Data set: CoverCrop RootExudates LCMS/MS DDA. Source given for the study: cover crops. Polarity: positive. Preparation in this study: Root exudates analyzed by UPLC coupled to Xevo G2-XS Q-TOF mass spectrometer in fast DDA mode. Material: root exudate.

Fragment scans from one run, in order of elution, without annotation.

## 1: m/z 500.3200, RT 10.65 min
<peaks>
{117.089, 43}
{211.137, 43}
{315.195, 79}
{337.126, 49}
{339.201, 47}
{345.204, 43}
{348.165, 54}
{359.210, 99}
{377.802, 45}
{379.333, 49}
{389.256, 58}
{401.783, 52}
{419.109, 49}
{419.123, 100}
{419.223, 47}
{455.205, 85}
{459.191, 54}
{482.369, 47}
</peaks>

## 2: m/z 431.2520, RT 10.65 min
<peaks>
{177.089, 43}
{200.190, 32}
{203.020, 36}
{232.195, 43}
{297.266, 34}
{298.265, 100}
{301.211, 43}
{307.158, 46}
{312.231, 43}
{332.165, 36}
{349.261, 48}
{350.353, 45}
{369.255, 77}
{376.281, 41}
{389.212, 43}
{391.219, 84}
{404.415, 34}
{431.247, 47}
</peaks>

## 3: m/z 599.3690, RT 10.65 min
<peaks>
{133.090, 100}
{169.160, 27}
{177.120, 38}
{274.921, 27}
{279.109, 48}
{282.970, 27}
{330.257, 30}
{344.212, 30}
{401.246, 32}
{427.832, 46}
{439.266, 34}
{454.829, 36}
{487.841, 50}
{533.339, 46}
{535.897, 27}
{540.227, 50}
{557.405, 29}
{589.064, 41}
</peaks>

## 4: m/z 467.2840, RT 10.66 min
<peaks>
{89.064, 28}
{117.094, 51}
{133.088, 48}
{133.096, 42}
{133.105, 28}
{141.062, 14}
{229.929, 14}
{264.124, 16}
{267.143, 24}
{281.181, 25}
{283.177, 24}
{351.177, 16}
{351.255, 20}
{375.247, 20}
{385.183, 100}
{385.873, 16}
{411.019, 18}
{427.235, 27}
</peaks>

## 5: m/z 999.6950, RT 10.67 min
<peaks>
{217.083, 1}
{441.261, 1}
{532.075, 1}
{535.259, 1}
{555.357, 1}
{604.831, 1}
{654.321, 1}
{672.718, 1}
{739.555, 1}
{786.926, 1}
{908.114, 1}
{917.886, 1}
{925.559, 1}
{954.497, 1}
{981.938, 1}
{983.046, 1}
{999.683, 100}
</peaks>

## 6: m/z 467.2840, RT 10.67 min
<peaks>
{89.059, 37}
{147.008, 20}
{175.137, 17}
{177.119, 24}
{195.060, 17}
{203.995, 25}
{232.841, 14}
{239.156, 28}
{254.791, 14}
{298.927, 24}
{307.955, 15}
{319.285, 21}
{344.839, 27}
{353.038, 14}
{385.189, 100}
{386.191, 20}
{388.256, 58}
{449.332, 32}
</peaks>

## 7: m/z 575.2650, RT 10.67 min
<peaks>
{575.283, 100}
{575.364, 1}
{575.412, 54}
</peaks>

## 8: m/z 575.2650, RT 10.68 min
<peaks>
{455.337, 100}
</peaks>

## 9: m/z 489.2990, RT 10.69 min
<peaks>
{400.238, 100}
</peaks>

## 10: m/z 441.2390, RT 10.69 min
<peaks>
{95.089, 2}
{110.034, 4}
{124.050, 4}
{137.057, 19}
{168.039, 6}
{182.050, 2}
{182.066, 3}
{242.173, 2}
{258.072, 2}
{273.078, 100}
{273.093, 17}
{274.075, 3}
{275.085, 3}
{343.239, 3}
{360.265, 4}
{360.273, 2}
{376.802, 4}
{424.332, 2}
</peaks>

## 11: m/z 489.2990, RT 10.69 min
<peaks>
{489.114, 1}
{489.320, 100}
{489.374, 1}
{489.410, 1}
</peaks>

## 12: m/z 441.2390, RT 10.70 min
<peaks>
{82.028, 2}
{110.035, 3}
{113.100, 2}
{137.059, 22}
{182.065, 2}
{201.935, 4}
{210.088, 4}
{223.152, 2}
{241.009, 2}
{258.184, 2}
{272.071, 8}
{273.079, 100}
{274.072, 4}
{274.082, 7}
{359.354, 2}
{378.036, 2}
{401.230, 3}
{432.973, 2}
</peaks>

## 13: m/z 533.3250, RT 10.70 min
<peaks>
{273.133, 72}
{277.985, 100}
{324.952, 66}
{446.294, 85}
{451.805, 64}
</peaks>

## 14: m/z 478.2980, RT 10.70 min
<peaks>
{117.093, 8}
{156.053, 24}
{156.070, 31}
{157.061, 20}
{178.124, 6}
{205.026, 13}
{227.845, 6}
{263.869, 6}
{274.953, 5}
{291.194, 6}
{302.802, 6}
{318.161, 100}
{319.183, 9}
{367.138, 15}
{367.300, 16}
{416.190, 6}
{460.981, 6}
{461.270, 6}
</peaks>

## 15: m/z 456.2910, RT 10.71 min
<peaks>
{81.032, 38}
{81.080, 39}
{117.100, 77}
{118.097, 43}
{138.073, 95}
{206.049, 44}
{225.163, 43}
{231.137, 100}
{239.129, 34}
{273.162, 34}
{275.111, 34}
{374.278, 71}
{394.305, 41}
{411.203, 54}
{415.254, 56}
{425.004, 34}
{439.255, 44}
{456.286, 43}
</peaks>

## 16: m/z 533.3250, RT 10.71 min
<peaks>
{222.117, 69}
{270.148, 74}
{291.146, 100}
{310.951, 60}
{333.197, 63}
{411.222, 71}
{448.263, 71}
{472.956, 69}
{475.789, 66}
{526.669, 63}
</peaks>

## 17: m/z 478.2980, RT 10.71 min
<peaks>
{61.058, 20}
{156.055, 23}
{157.079, 51}
{205.031, 22}
{206.036, 22}
{236.170, 16}
{291.201, 17}
{317.139, 23}
{317.153, 36}
{317.167, 23}
{318.158, 100}
{318.169, 50}
{367.142, 25}
{373.230, 15}
{396.358, 29}
{433.256, 17}
{444.297, 17}
{478.295, 25}
</peaks>

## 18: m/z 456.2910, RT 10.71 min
<peaks>
{75.049, 31}
{101.096, 28}
{114.069, 53}
{117.088, 29}
{175.128, 35}
{175.137, 74}
{225.046, 45}
{233.066, 50}
{233.117, 35}
{256.887, 42}
{275.109, 100}
{299.149, 50}
{315.248, 67}
{368.247, 29}
{375.282, 46}
{415.287, 38}
{416.280, 29}
{448.308, 32}
</peaks>

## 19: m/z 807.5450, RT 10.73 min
<peaks>
{233.181, 1}
{279.146, 1}
{289.112, 1}
{392.320, 1}
{415.197, 1}
{431.672, 1}
{432.959, 1}
{468.946, 1}
{642.218, 1}
{685.914, 1}
{727.055, 2}
{767.312, 2}
{768.330, 1}
{790.412, 1}
{807.546, 100}
</peaks>

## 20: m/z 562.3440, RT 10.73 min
<peaks>
{135.009, 23}
{272.904, 20}
{274.992, 22}
{277.228, 22}
{283.165, 26}
{316.042, 100}
{337.207, 21}
{357.900, 53}
{369.301, 21}
{391.240, 28}
{391.803, 26}
{430.497, 21}
{439.824, 64}
{460.246, 27}
{466.297, 33}
{470.148, 40}
{475.786, 28}
{496.334, 36}
</peaks>

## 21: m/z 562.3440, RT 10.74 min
<peaks>
{97.106, 10}
{99.074, 7}
{133.084, 6}
{201.032, 7}
{205.053, 7}
{240.100, 6}
{247.192, 10}
{301.071, 7}
{350.209, 6}
{359.188, 8}
{406.956, 6}
{439.772, 6}
{439.795, 5}
{467.313, 6}
{480.801, 5}
{521.336, 5}
{525.284, 10}
{562.346, 100}
</peaks>

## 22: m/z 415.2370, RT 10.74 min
<peaks>
{95.088, 8}
{119.955, 6}
{133.083, 6}
{136.054, 12}
{187.120, 6}
{201.062, 7}
{207.096, 7}
{233.157, 6}
{264.166, 5}
{271.213, 8}
{275.069, 6}
{295.225, 8}
{299.147, 8}
{315.822, 6}
{374.153, 11}
{374.305, 100}
{375.178, 13}
{383.219, 15}
</peaks>

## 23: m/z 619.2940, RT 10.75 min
<peaks>
{64.980, 26}
{83.091, 33}
{115.074, 84}
{137.021, 90}
{204.141, 55}
{250.810, 41}
{288.927, 46}
{302.678, 83}
{333.956, 33}
{454.200, 37}
{484.717, 46}
{499.365, 46}
{522.637, 100}
{531.258, 33}
{538.920, 28}
{545.375, 33}
{570.855, 38}
</peaks>

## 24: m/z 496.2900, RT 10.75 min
<peaks>
{67.050, 17}
{100.122, 38}
{102.072, 32}
{103.046, 17}
{112.113, 17}
{133.086, 16}
{133.102, 22}
{153.084, 18}
{236.249, 18}
{297.166, 18}
{345.279, 22}
{408.239, 19}
{446.272, 19}
{455.281, 26}
{458.779, 19}
{463.990, 47}
{467.310, 100}
{467.824, 27}
</peaks>

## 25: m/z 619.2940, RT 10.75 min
<peaks>
{140.069, 71}
{410.962, 89}
{441.698, 100}
{579.312, 73}
{583.024, 80}
</peaks>

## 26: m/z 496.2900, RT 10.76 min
<peaks>
{87.042, 37}
{89.057, 42}
{112.897, 39}
{171.000, 35}
{181.085, 58}
{245.950, 74}
{246.160, 34}
{253.121, 34}
{256.266, 68}
{257.273, 40}
{329.167, 39}
{335.141, 35}
{439.235, 84}
{456.281, 40}
{460.119, 34}
{467.307, 100}
{467.828, 50}
{478.377, 58}
</peaks>

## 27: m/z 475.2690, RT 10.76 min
<peaks>
{80.026, 47}
{98.920, 26}
{121.100, 29}
{137.058, 29}
{165.036, 26}
{179.990, 36}
{231.099, 40}
{233.183, 34}
{275.132, 100}
{314.066, 56}
{318.216, 43}
{346.210, 43}
{353.152, 43}
{400.248, 36}
{435.096, 30}
{439.312, 67}
{447.279, 53}
{458.331, 29}
</peaks>

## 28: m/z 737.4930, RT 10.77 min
<peaks>
{173.100, 2}
{305.247, 1}
{447.310, 2}
{539.391, 2}
{560.771, 2}
{562.374, 2}
{576.554, 2}
{618.096, 2}
{620.321, 5}
{631.154, 3}
{634.226, 2}
{697.342, 2}
{703.810, 2}
{720.450, 1}
{723.486, 2}
{725.015, 2}
{737.498, 100}
</peaks>

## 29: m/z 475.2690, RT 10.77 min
<peaks>
{139.083, 46}
{145.027, 72}
{145.077, 57}
{200.144, 52}
{219.135, 100}
{248.170, 54}
{281.834, 65}
{285.236, 54}
{298.144, 67}
{298.263, 57}
{338.157, 52}
{359.269, 78}
{395.233, 46}
{415.428, 57}
{429.214, 98}
{431.293, 78}
{435.231, 48}
{439.340, 63}
</peaks>

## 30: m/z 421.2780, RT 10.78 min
<peaks>
{89.056, 9}
{105.075, 10}
{167.038, 8}
{185.017, 8}
{203.049, 11}
{235.038, 9}
{235.139, 11}
{248.167, 12}
{249.168, 8}
{250.176, 26}
{265.166, 8}
{293.177, 12}
{294.318, 8}
{359.335, 8}
{374.280, 10}
{374.305, 100}
{375.308, 20}
{380.215, 22}
</peaks>

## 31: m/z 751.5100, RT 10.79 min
<peaks>
{354.896, 2}
{428.809, 4}
{446.330, 2}
{467.323, 2}
{561.627, 2}
{579.301, 2}
{580.406, 4}
{602.388, 2}
{636.666, 2}
{700.333, 2}
{734.252, 1}
{737.343, 2}
{751.520, 100}
</peaks>

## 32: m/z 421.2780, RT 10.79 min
<peaks>
{69.069, 6}
{94.021, 7}
{133.085, 10}
{164.938, 7}
{166.165, 16}
{195.083, 9}
{219.160, 6}
{243.099, 24}
{250.172, 8}
{250.184, 44}
{265.193, 10}
{281.182, 7}
{299.163, 11}
{343.115, 6}
{374.304, 100}
{375.224, 14}
{375.306, 22}
{390.299, 13}
</peaks>

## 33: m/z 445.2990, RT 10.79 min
<peaks>
{59.050, 77}
{95.081, 20}
{97.100, 34}
{115.084, 24}
{117.091, 100}
{117.098, 29}
{118.093, 21}
{132.101, 43}
{133.082, 20}
{165.122, 27}
{179.106, 26}
{203.157, 23}
{251.159, 24}
{263.088, 28}
{321.915, 25}
{358.290, 26}
{405.180, 25}
{405.221, 84}
</peaks>

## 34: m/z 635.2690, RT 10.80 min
<peaks>
{127.964, 93}
{131.138, 43}
{186.119, 46}
{226.952, 46}
{296.870, 91}
{341.092, 56}
{353.181, 85}
{387.899, 46}
{402.142, 91}
{441.145, 72}
{449.253, 72}
{457.753, 43}
{486.701, 83}
{498.399, 100}
{512.841, 54}
{548.771, 65}
{567.073, 59}
{618.323, 46}
</peaks>

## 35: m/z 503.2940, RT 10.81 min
<peaks>
{133.085, 13}
{139.916, 13}
{193.032, 18}
{296.176, 19}
{297.131, 14}
{336.932, 18}
{376.293, 19}
{380.156, 38}
{380.182, 31}
{381.151, 32}
{381.167, 22}
{393.310, 14}
{417.232, 16}
{463.230, 15}
{465.556, 23}
{467.302, 100}
{467.821, 15}
{474.804, 18}
</peaks>

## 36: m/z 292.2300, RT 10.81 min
<peaks>
{77.043, 37}
{78.040, 39}
{91.058, 35}
{93.077, 37}
{95.052, 52}
{105.073, 37}
{122.108, 34}
{135.118, 46}
{137.060, 32}
{172.084, 49}
{180.105, 34}
{180.138, 39}
{193.144, 32}
{215.034, 100}
{249.154, 48}
{251.048, 62}
{251.163, 46}
{278.089, 48}
</peaks>

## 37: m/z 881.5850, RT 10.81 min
<peaks>
{185.045, 1}
{385.175, 2}
{431.226, 1}
{509.919, 1}
{547.334, 2}
{559.654, 2}
{607.717, 1}
{637.406, 1}
{688.291, 1}
{703.859, 1}
{709.443, 1}
{799.631, 2}
{837.097, 4}
{840.227, 1}
{845.384, 3}
{863.549, 1}
{879.755, 2}
{881.583, 100}
</peaks>

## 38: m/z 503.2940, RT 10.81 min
<peaks>
{99.992, 22}
{133.092, 34}
{135.086, 23}
{212.154, 21}
{225.081, 23}
{238.035, 22}
{252.134, 23}
{295.190, 22}
{316.901, 23}
{379.168, 85}
{380.177, 35}
{380.820, 22}
{444.308, 32}
{467.300, 100}
{467.318, 21}
{467.808, 58}
{474.300, 49}
{485.215, 27}
</peaks>

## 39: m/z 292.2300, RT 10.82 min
<peaks>
{91.057, 85}
{119.083, 35}
{120.932, 33}
{127.057, 24}
{149.140, 82}
{152.046, 62}
{153.073, 100}
{163.127, 38}
{169.217, 28}
{169.864, 26}
{193.154, 56}
{203.172, 28}
{206.154, 24}
{209.123, 37}
{211.184, 49}
{251.047, 54}
{262.070, 24}
{290.242, 26}
</peaks>

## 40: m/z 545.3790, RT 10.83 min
<peaks>
{81.075, 100}
{218.943, 48}
{227.126, 31}
{272.952, 35}
{307.178, 41}
{339.086, 32}
{349.184, 37}
{359.195, 28}
{363.162, 37}
{373.897, 36}
{381.171, 36}
{385.197, 43}
{395.820, 97}
{418.800, 33}
{461.151, 49}
{487.383, 37}
{496.307, 33}
{542.557, 29}
</peaks>

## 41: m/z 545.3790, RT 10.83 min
<peaks>
{117.067, 89}
{139.918, 39}
{182.030, 100}
{195.121, 44}
{201.118, 67}
{268.182, 49}
{346.115, 39}
{361.401, 53}
{383.170, 35}
{386.181, 70}
{387.165, 39}
{392.960, 95}
{419.220, 37}
{427.776, 37}
{429.718, 42}
{464.143, 44}
{465.313, 37}
{501.344, 35}
</peaks>

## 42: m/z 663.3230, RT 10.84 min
<peaks>
{105.068, 59}
{105.074, 100}
{277.199, 59}
{286.150, 63}
{297.031, 56}
{413.912, 59}
{452.094, 66}
{525.130, 63}
{545.136, 75}
{555.809, 63}
{577.964, 66}
{588.302, 84}
{588.485, 59}
{589.177, 66}
{598.960, 88}
{605.321, 63}
{628.232, 81}
</peaks>

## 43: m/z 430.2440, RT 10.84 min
<peaks>
{185.021, 57}
{206.121, 51}
{210.956, 57}
{215.876, 57}
{219.067, 51}
{243.056, 51}
{259.178, 100}
{299.168, 60}
{311.190, 83}
{344.244, 94}
{348.271, 94}
{375.215, 51}
{376.235, 69}
{389.245, 69}
{389.333, 51}
{412.224, 71}
{412.271, 51}
{413.308, 51}
</peaks>

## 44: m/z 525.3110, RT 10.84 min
<peaks>
{89.063, 100}
{121.104, 34}
{127.158, 33}
{133.083, 43}
{174.030, 35}
{246.125, 30}
{276.098, 32}
{282.781, 34}
{392.270, 32}
{398.294, 44}
{434.072, 30}
{439.791, 32}
{443.164, 72}
{476.081, 40}
{489.310, 34}
{489.328, 73}
{489.347, 62}
{490.322, 37}
</peaks>

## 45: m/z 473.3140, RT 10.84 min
<peaks>
{112.115, 56}
{133.984, 35}
{210.089, 39}
{236.116, 25}
{315.158, 38}
{318.254, 100}
{350.093, 25}
{353.324, 42}
{362.174, 41}
{362.310, 31}
{372.154, 25}
{387.191, 30}
{413.299, 35}
{433.228, 25}
{440.166, 32}
{456.322, 37}
</peaks>

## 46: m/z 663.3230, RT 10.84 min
<peaks>
{105.074, 47}
{133.085, 38}
{133.095, 30}
{210.132, 100}
{260.249, 83}
{262.154, 39}
{268.117, 36}
{277.065, 42}
{296.967, 32}
{357.226, 32}
{379.129, 45}
{501.200, 36}
{550.388, 33}
{607.410, 67}
{617.281, 64}
{619.178, 32}
{645.136, 45}
{658.417, 42}
</peaks>

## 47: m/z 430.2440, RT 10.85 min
<peaks>
{106.942, 28}
{171.086, 32}
{179.066, 48}
{211.019, 48}
{232.201, 28}
{257.048, 29}
{268.909, 69}
{276.098, 31}
{302.046, 28}
{316.190, 29}
{329.220, 100}
{371.187, 34}
{375.228, 65}
{389.197, 34}
{390.215, 60}
</peaks>

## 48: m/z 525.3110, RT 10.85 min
<peaks>
{87.043, 35}
{89.061, 29}
{125.097, 46}
{133.082, 29}
{151.116, 29}
{288.990, 29}
{303.220, 72}
{305.274, 32}
{371.171, 39}
{380.761, 41}
{385.173, 78}
{385.193, 41}
{386.179, 100}
{388.177, 35}
{435.277, 35}
{449.370, 74}
{461.958, 30}
{485.283, 30}
</peaks>

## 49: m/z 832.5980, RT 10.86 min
<peaks>
{101.061, 100}
{102.065, 5}
{103.032, 5}
{117.091, 8}
{159.102, 19}
{160.107, 8}
{217.148, 31}
{328.861, 5}
{379.272, 7}
{391.272, 11}
{430.692, 5}
{449.315, 5}
{484.330, 11}
{541.157, 5}
{693.634, 13}
{792.927, 10}
{815.574, 8}
{832.604, 48}
</peaks>

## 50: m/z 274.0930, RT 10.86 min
<peaks>
{106.089, 59}
{107.086, 25}
{135.112, 33}
{140.916, 24}
{160.111, 22}
{161.104, 35}
{161.975, 22}
{182.093, 24}
{218.076, 22}
{218.153, 22}
{231.096, 37}
{231.105, 100}
{246.126, 25}
{256.275, 29}
{259.102, 86}
{259.136, 82}
{260.105, 58}
{261.098, 30}
</peaks>

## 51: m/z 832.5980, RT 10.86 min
<peaks>
{101.060, 100}
{102.065, 15}
{115.079, 5}
{117.089, 7}
{159.101, 9}
{175.126, 6}
{199.100, 5}
{217.144, 55}
{217.156, 7}
{233.179, 5}
{271.198, 5}
{275.192, 11}
{467.837, 16}
{566.417, 6}
{793.386, 7}
{815.591, 18}
{816.563, 10}
{832.595, 69}
</peaks>

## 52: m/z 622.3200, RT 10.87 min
<peaks>
{186.092, 100}
{233.937, 73}
{245.146, 45}
{313.280, 62}
{323.113, 44}
{381.756, 85}
{385.175, 49}
{401.151, 55}
{419.703, 45}
{441.119, 82}
{453.118, 51}
{495.966, 49}
{501.349, 55}
{511.938, 45}
{570.302, 53}
{581.303, 78}
{587.403, 51}
{613.657, 45}
</peaks>

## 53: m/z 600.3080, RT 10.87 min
<peaks>
{102.065, 43}
{117.093, 51}
{144.083, 64}
{214.125, 60}
{257.260, 43}
{273.167, 66}
{375.197, 77}
{382.097, 51}
{385.180, 47}
{386.191, 100}
{415.255, 45}
{428.230, 87}
{446.686, 60}
{461.081, 51}
{475.203, 51}
{475.807, 57}
{548.291, 51}
{554.304, 55}
</peaks>

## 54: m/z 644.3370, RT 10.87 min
<peaks>
{89.062, 43}
{105.071, 44}
{213.096, 100}
{221.116, 52}
{283.179, 39}
{284.012, 56}
{304.823, 54}
{329.856, 39}
{341.020, 41}
{341.216, 44}
{385.190, 63}
{400.088, 56}
{443.131, 44}
{502.828, 41}
{545.344, 48}
{545.724, 39}
{599.243, 54}
{609.336, 41}
</peaks>

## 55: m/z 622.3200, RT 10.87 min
<peaks>
{105.076, 37}
{140.073, 38}
{354.171, 38}
{366.191, 52}
{411.232, 65}
{419.025, 38}
{421.268, 63}
{441.265, 46}
{443.134, 46}
{463.240, 60}
{486.226, 50}
{505.286, 38}
{540.861, 100}
{548.359, 44}
{557.359, 48}
{566.306, 48}
{570.803, 38}
{581.354, 48}
</peaks>

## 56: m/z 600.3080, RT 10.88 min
<peaks>
{89.064, 90}
{117.961, 39}
{155.075, 96}
{207.993, 49}
{264.848, 39}
{301.149, 45}
{309.186, 39}
{373.323, 78}
{380.991, 39}
{416.265, 84}
{421.509, 100}
{449.312, 43}
{457.526, 41}
{476.132, 43}
{499.983, 41}
{508.320, 43}
{532.097, 71}
{571.296, 41}
</peaks>

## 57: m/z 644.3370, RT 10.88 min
<peaks>
{114.135, 34}
{191.000, 34}
{230.186, 38}
{385.170, 30}
{385.185, 46}
{390.928, 39}
{413.182, 33}
{427.679, 49}
{434.242, 30}
{443.148, 56}
{482.079, 34}
{498.267, 41}
{560.203, 39}
{578.172, 33}
{598.263, 51}
{599.186, 39}
{599.382, 66}
{609.081, 100}
</peaks>

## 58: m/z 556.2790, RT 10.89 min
<peaks>
{79.057, 37}
{177.112, 97}
{179.149, 42}
{206.046, 45}
{216.960, 81}
{221.152, 39}
{226.965, 63}
{239.148, 49}
{372.712, 84}
{385.185, 90}
{385.206, 54}
{387.179, 100}
{426.332, 39}
{456.280, 73}
{515.130, 49}
{516.279, 87}
{516.320, 42}
{517.864, 45}
</peaks>

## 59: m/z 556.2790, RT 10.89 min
<peaks>
{89.057, 38}
{90.064, 49}
{227.197, 72}
{240.123, 45}
{257.249, 89}
{283.269, 60}
{301.240, 57}
{317.153, 53}
{359.184, 59}
{362.179, 43}
{371.237, 100}
{442.710, 77}
{482.816, 40}
{503.767, 42}
{516.247, 42}
{516.316, 43}
{547.764, 57}
{549.868, 47}
</peaks>

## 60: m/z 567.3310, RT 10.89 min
<peaks>
{105.069, 58}
{126.972, 24}
{164.917, 24}
{277.096, 24}
{301.080, 35}
{329.187, 56}
{350.056, 25}
{381.208, 24}
{414.265, 34}
{415.082, 32}
{420.249, 100}
{422.334, 82}
{485.353, 24}
{504.308, 22}
{519.370, 29}
{522.208, 24}
{527.303, 27}
{550.310, 45}
</peaks>

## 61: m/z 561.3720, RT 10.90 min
<peaks>
{208.107, 40}
{253.119, 23}
{287.155, 33}
{306.001, 25}
{320.918, 21}
{322.816, 33}
{346.227, 26}
{369.208, 24}
{385.174, 21}
{390.897, 21}
{393.213, 24}
{415.202, 24}
{419.032, 24}
{439.776, 100}
{447.107, 44}
{448.775, 50}
{490.237, 22}
{516.220, 21}
</peaks>

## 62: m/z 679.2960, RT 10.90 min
<peaks>
{203.067, 44}
{224.104, 80}
{261.178, 56}
{306.863, 52}
{423.306, 52}
{473.333, 48}
{502.612, 80}
{529.853, 54}
{533.841, 44}
{544.401, 66}
{559.655, 44}
{562.070, 100}
{600.459, 48}
{637.837, 50}
{639.346, 52}
{645.857, 66}
{650.412, 56}
{651.349, 68}
</peaks>

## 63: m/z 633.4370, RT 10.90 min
<peaks>
{189.045, 46}
{235.764, 50}
{248.872, 37}
{266.095, 35}
{301.268, 48}
{311.117, 43}
{331.231, 33}
{355.292, 100}
{370.996, 39}
{405.180, 52}
{405.961, 59}
{443.915, 98}
{458.811, 37}
{481.039, 57}
{497.083, 33}
{539.549, 37}
{600.844, 50}
{615.467, 39}
</peaks>

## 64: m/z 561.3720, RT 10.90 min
<peaks>
{205.128, 100}
{216.085, 28}
{229.104, 39}
{308.134, 28}
{308.241, 28}
{334.204, 39}
{383.337, 30}
{436.423, 28}
{437.170, 31}
{438.166, 31}
{439.167, 30}
{440.173, 35}
{461.932, 33}
{469.163, 73}
{513.910, 25}
{521.208, 30}
{527.151, 89}
{552.851, 25}
</peaks>

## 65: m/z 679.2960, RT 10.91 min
<peaks>
{133.088, 28}
{221.040, 24}
{234.119, 25}
{280.095, 39}
{287.147, 67}
{301.190, 25}
{362.184, 42}
{365.067, 53}
{380.686, 23}
{385.177, 37}
{386.173, 29}
{520.315, 25}
{551.907, 100}
{592.797, 39}
{596.940, 41}
{599.362, 57}
{602.389, 29}
{650.075, 23}
</peaks>

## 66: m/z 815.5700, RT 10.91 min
<peaks>
{101.060, 100}
{117.089, 7}
{157.121, 13}
{159.099, 10}
{159.111, 5}
{252.132, 4}
{276.190, 5}
{293.129, 7}
{665.935, 12}
{686.937, 5}
{734.986, 9}
{747.384, 7}
{747.888, 4}
{756.919, 4}
{769.740, 5}
{770.275, 7}
{770.949, 6}
{774.314, 8}
</peaks>

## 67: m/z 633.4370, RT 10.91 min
<peaks>
{80.947, 66}
{190.126, 85}
{215.068, 49}
{375.357, 59}
{423.790, 51}
{434.071, 49}
{443.317, 100}
{463.773, 95}
{475.398, 73}
{507.056, 54}
{529.387, 51}
{531.224, 49}
{545.369, 49}
{548.945, 63}
{571.450, 100}
{575.419, 56}
{597.451, 66}
{615.308, 56}
</peaks>

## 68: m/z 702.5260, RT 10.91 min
<peaks>
{71.085, 9}
{80.950, 14}
{89.059, 26}
{133.085, 65}
{133.094, 9}
{140.104, 11}
{177.115, 48}
{177.123, 12}
{221.140, 21}
{233.144, 9}
{265.167, 15}
{293.220, 12}
{309.186, 11}
{371.236, 13}
{398.258, 11}
{503.308, 100}
{504.315, 23}
{702.520, 17}
</peaks>

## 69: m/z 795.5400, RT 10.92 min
<peaks>
{351.231, 2}
{390.006, 2}
{487.564, 1}
{525.025, 1}
{583.198, 2}
{587.920, 2}
{595.368, 2}
{607.535, 2}
{662.266, 1}
{713.992, 1}
{732.406, 1}
{743.437, 4}
{743.723, 2}
{752.888, 1}
{768.467, 2}
{777.473, 2}
{778.992, 1}
{795.542, 100}
</peaks>

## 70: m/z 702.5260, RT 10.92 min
<peaks>
{89.060, 29}
{133.090, 33}
{134.088, 7}
{140.068, 5}
{174.139, 6}
{177.110, 12}
{346.135, 5}
{351.112, 5}
{358.241, 5}
{381.262, 7}
{455.059, 7}
{503.306, 100}
{514.731, 5}
{563.339, 6}
{563.487, 6}
{623.511, 18}
{644.364, 6}
{695.372, 7}
</peaks>

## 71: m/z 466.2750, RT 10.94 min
<peaks>
{89.061, 3}
{90.066, 7}
{107.089, 3}
{117.962, 3}
{147.081, 2}
{186.995, 2}
{190.061, 2}
{255.230, 3}
{284.056, 3}
{368.192, 7}
{380.138, 3}
{385.177, 100}
{385.195, 48}
{392.300, 2}
{416.252, 10}
{416.756, 7}
{425.217, 2}
{425.237, 2}
</peaks>

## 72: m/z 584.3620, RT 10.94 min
<peaks>
{115.071, 41}
{117.087, 40}
{134.024, 47}
{147.070, 100}
{147.134, 55}
{175.093, 40}
{207.126, 40}
{221.132, 41}
{255.103, 51}
{298.217, 45}
{305.247, 60}
{323.004, 49}
{330.840, 59}
{334.952, 87}
{415.200, 62}
{549.321, 41}
{567.193, 47}
{567.440, 45}
</peaks>

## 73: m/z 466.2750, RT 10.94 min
<peaks>
{89.063, 4}
{133.086, 2}
{156.054, 2}
{175.855, 2}
{207.030, 2}
{282.047, 2}
{305.838, 3}
{327.070, 2}
{380.257, 10}
{384.154, 2}
{385.181, 100}
{416.245, 3}
{416.760, 10}
{417.256, 4}
{427.951, 2}
{431.233, 2}
{448.143, 2}
{449.357, 3}
</peaks>

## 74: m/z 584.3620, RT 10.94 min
<peaks>
{89.066, 43}
{103.080, 43}
{117.091, 32}
{230.088, 42}
{249.975, 26}
{285.285, 48}
{377.347, 100}
{385.181, 35}
{393.244, 41}
{405.658, 29}
{474.207, 29}
{488.351, 29}
{499.353, 36}
{518.205, 36}
{543.252, 51}
{563.347, 32}
{566.326, 29}
{568.476, 61}
</peaks>
